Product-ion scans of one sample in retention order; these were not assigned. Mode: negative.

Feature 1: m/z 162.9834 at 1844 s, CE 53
131.087:100 82.879:80 52.959:78

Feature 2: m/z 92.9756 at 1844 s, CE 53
65.014:100 56.017:43

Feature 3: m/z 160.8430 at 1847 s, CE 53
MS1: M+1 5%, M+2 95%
160.843:100 136.904:75 74.223:72 130.861:72 62.722:72 115.265:69 64.276:64 53.800:60

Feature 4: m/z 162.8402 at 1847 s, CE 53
162.841:100 103.050:38 106.951:37 119.629:32 82.695:32 78.290:31

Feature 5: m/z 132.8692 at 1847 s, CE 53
132.869:100 121.137:34 111.319:34 91.638:31 101.801:30 91.473:29 57.588:28 73.706:27 75.094:26 54.268:24 55.465:22

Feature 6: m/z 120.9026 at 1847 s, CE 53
94.894:100 118.993:96 61.047:83

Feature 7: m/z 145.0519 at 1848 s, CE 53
79.728:100 140.174:92 105.889:87 75.424:86 107.765:83 64.263:79 69.348:78

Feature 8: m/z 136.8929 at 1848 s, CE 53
136.893:100 93.036:66 128.095:43 72.989:42 99.927:42 84.925:38 66.995:36 77.011:33

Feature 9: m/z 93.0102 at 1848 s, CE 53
93.010:100 65.015:81 85.923:55

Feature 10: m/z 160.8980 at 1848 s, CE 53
118.213:100 146.919:97 130.500:96 62.265:91 89.238:88 86.749:85 62.201:83 67.301:82

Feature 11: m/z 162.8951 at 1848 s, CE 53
61.988:100 87.949:75 53.970:63

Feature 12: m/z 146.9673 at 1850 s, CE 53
61.988:100 78.023:2 65.302:2 72.298:2

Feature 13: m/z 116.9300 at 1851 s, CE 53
99.927:100 116.930:60 73.030:32 91.975:16 81.946:15 68.999:11 53.919:11

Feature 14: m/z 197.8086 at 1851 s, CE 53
162.839:100 156.217:56 65.233:54 69.643:50 52.218:49

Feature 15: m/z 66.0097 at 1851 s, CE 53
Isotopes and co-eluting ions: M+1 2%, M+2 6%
66.010:100 57.550:4 51.881:3

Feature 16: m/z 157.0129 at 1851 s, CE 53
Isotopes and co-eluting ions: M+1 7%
69.972:100 86.106:90 80.103:85 71.017:83

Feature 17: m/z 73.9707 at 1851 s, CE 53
55.110:100 58.309:99 65.329:92

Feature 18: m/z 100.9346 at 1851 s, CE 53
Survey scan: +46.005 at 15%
70.871:100 99.285:89 74.508:84 61.591:75 55.773:67

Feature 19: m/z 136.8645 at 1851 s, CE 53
136.863:100 95.794:70 106.973:63

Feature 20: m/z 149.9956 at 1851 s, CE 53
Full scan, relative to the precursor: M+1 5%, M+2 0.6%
145.168:100 116.770:90 103.547:87 94.441:80 64.533:79 66.704:79 51.083:73

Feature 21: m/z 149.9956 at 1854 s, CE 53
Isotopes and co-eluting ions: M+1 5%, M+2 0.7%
78.177:100 81.722:80 110.440:77 61.262:74 60.157:73 51.542:64 53.059:62 50.583:60

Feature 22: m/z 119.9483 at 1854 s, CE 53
61.988:100 106.712:6 101.455:6 79.385:6 83.738:5 54.984:5 97.384:5 76.436:5 59.077:5 60.728:5

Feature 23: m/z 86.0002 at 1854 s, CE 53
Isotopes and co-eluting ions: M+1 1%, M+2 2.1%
86.000:100 64.000:34 62.950:34 77.970:31

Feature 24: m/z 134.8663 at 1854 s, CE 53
134.866:100 99.927:42 114.011:26 66.928:26 122.090:25

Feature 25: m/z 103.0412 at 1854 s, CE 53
91.976:100 61.497:76 75.493:73

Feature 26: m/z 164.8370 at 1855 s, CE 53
164.837:100 108.443:64

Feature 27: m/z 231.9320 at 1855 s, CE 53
229.560:100 158.452:97 59.651:82 66.308:82 70.945:76 85.299:75 81.856:75 61.427:74 51.367:69

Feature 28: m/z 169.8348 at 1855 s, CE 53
134.867:100 131.797:90 160.180:76 60.703:69 64.729:66 103.325:66 71.635:64

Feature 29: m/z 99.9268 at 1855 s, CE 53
76.998:100 69.496:98 76.577:92 75.153:88 82.968:87 55.657:86 56.335:85 50.754:85 55.802:75

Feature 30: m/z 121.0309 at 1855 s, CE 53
121.031:100 92.106:74 76.914:69 51.971:66

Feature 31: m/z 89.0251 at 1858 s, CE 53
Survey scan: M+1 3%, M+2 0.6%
89.025:100 71.014:3 87.010:1 61.918:1

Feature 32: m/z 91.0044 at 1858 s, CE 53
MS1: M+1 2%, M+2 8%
61.711:100

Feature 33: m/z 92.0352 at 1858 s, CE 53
92.035:100 67.402:18 56.682:16

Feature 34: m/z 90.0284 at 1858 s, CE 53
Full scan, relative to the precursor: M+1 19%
90.028:100 79.279:18 50.189:17 52.315:17 55.631:15 60.925:14

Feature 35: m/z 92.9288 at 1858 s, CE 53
92.929:100 65.014:65 65.998:33

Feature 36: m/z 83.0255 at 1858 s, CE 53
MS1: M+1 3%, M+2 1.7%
83.025:100 75.404:35 62.865:30 51.459:29

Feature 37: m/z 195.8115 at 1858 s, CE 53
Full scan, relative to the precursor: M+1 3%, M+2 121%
160.844:100 195.812:44 87.386:35

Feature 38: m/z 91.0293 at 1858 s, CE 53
79.918:100 78.839:93 53.451:90 65.117:89 77.979:87 62.461:84 69.547:82 53.384:72

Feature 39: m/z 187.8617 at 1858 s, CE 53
122.875:100 92.006:98 143.435:95 93.334:83 65.789:70 53.205:66

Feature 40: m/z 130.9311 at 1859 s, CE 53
118.630:100 114.892:87 57.266:87

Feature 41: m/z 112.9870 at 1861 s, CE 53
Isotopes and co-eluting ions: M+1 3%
68.996:100 76.166:13 66.855:13 90.081:12 67.163:11 64.533:11 99.205:11 100.634:11 65.628:10 63.177:9 59.656:9 56.305:9 57.495:9

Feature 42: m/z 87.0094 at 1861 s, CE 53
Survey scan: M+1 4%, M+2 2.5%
67.329:100 87.010:96 52.516:92 54.906:85 55.388:85

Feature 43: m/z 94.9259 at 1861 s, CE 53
94.926:100 61.565:54 55.260:47

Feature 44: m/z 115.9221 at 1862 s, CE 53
105.123:100 71.876:89 79.915:86 87.883:85 95.913:83 89.968:83 89.048:80 67.084:79 80.928:75 91.973:75 52.006:72 73.977:72 98.031:70 69.886:70 52.003:68 80.983:67 58.089:65 72.886:64 55.959:63 62.013:62 57.016:58 50.900:54

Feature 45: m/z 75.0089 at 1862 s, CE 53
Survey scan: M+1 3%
75.009:100 64.927:22 66.236:21 63.953:20

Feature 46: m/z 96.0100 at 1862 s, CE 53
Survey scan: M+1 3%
68.014:100 50.003:67 66.679:40 51.475:40 56.546:36 68.631:36

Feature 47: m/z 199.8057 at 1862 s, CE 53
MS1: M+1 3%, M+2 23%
199.806:100 78.106:93 67.075:87 63.901:79

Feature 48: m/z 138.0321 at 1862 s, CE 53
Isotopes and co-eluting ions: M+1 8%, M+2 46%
74.790:100 118.200:99 69.231:94 69.362:92 68.623:84 65.313:76 53.343:69

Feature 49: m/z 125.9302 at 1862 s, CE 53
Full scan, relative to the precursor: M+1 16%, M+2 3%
79.574:100 71.117:90 114.506:89 64.977:88 54.819:80 58.462:78 51.921:71

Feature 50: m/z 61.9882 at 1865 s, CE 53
61.988:100

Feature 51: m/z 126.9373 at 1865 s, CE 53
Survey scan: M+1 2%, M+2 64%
82.947:100 91.976:45 59.213:45 54.418:44 69.720:43 98.728:41 76.250:38 68.335:35 57.390:35 71.157:33

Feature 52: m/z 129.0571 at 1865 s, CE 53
84.943:100 100.574:63 111.286:49 59.877:48 60.167:45 57.418:44 74.140:41

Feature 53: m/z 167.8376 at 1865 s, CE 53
91.975:100 132.870:92 105.760:62 96.209:58 138.438:56 96.330:51 77.521:50 81.261:47

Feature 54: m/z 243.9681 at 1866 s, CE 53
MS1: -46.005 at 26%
99.927:100 88.689:51 174.183:49 232.384:46 207.763:40

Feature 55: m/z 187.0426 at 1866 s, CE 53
66.010:100 91.974:81 187.042:78 115.022:69 175.112:64 137.903:59 133.120:49

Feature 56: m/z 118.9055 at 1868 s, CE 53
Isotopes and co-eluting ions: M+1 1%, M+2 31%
74.724:100 50.094:83

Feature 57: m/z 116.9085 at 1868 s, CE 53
99.927:100 73.030:22 75.901:14 61.989:13 77.939:12

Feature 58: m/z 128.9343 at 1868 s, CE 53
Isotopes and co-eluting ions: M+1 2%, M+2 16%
84.944:100 67.133:57 80.717:57 83.804:56 89.318:53 65.913:51 59.865:48 53.684:43

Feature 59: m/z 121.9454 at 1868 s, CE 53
61.988:100 60.886:12 114.901:11 63.011:10

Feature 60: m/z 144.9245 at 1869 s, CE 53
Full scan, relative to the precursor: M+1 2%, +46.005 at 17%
63.203:100 71.883:92 71.273:90 57.371:90 123.797:89 115.769:89 67.052:82

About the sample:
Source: Rattus norvegicus
MS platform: Thermo Q Exactive Orbitrap
Sample: time: 3 weeks treatment; dose: 15 mg/kg/day; health: control (group housed); treatment: fluoxetine; material: serum; group: Control
Project: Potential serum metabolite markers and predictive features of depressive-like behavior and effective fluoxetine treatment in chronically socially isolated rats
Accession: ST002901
